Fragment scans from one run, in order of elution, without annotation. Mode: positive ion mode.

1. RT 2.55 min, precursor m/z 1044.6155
195.1228	9
391.2848	5
391.3411	21
408.3680	44
581.2442	7
637.3063	100
654.3323	46
1044.6127	27

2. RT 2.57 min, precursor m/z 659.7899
657.1994	5
659.7863	100

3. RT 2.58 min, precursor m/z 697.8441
100.1124	4
525.1790	8
581.2416	38
582.2476	8
637.3044	100
638.3044	48
659.2857	70
697.8468	13

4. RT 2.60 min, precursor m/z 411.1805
100.1122	5
119.0874	6
133.0654	78
197.1212	5
213.0949	6
243.1048	10
309.1874	7
309.2065	26
310.2144	30
394.3086	8
394.3465	5
411.1805	100

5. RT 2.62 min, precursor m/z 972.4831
581.2435	13
637.3056	100
654.3323	31
972.4821	26

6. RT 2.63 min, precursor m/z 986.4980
581.2472	11
637.3027	100
654.3333	21
659.2892	7
682.3646	88
945.5190	8
986.4979	45

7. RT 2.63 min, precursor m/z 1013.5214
581.2401	9
637.3061	91
654.3307	27
736.4081	100
1013.5210	49

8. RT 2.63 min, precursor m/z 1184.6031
397.2021	6
531.2753	100
548.3009	10
637.3068	14
654.3325	5
1184.6010	50

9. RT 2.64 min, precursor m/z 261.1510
98.9762	100
99.9771	43
140.0041	26
140.0147	8
141.0033	23
142.0465	11
159.0004	31
159.0322	32
160.0002	31
160.0366	58
178.1023	9
201.0629	17
220.0965	10
226.1884	7
243.2166	10

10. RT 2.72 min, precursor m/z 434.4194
84.0833	5
88.0775	15
88.1138	100
100.1134	16
119.0858	6
120.0873	5
129.0495	5
147.0570	6
181.0847	6
292.1271	5
321.0318	8
322.0356	10
335.2372	5
351.1798	9
351.2104	6
377.0829	6
378.0938	40
381.3075	5
399.2194	7
399.3091	18
399.3282	8
399.3589	6
416.3453	12
416.3698	9
417.2222	32
417.2856	5
417.3411	19
417.3664	6

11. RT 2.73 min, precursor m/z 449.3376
59.0640	100
350.3127	9
403.3432	13
431.3517	15
431.3745	7
432.3453	11

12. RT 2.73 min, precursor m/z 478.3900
88.0763	19
88.1135	83
478.3831	100

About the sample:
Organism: Homo sapiens
This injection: treatment: peak exercise; material: plasma; method: reversed-phase LC-MS, positive mode, QTOF; clinical group: scleroderma, low risk of PAH
Project: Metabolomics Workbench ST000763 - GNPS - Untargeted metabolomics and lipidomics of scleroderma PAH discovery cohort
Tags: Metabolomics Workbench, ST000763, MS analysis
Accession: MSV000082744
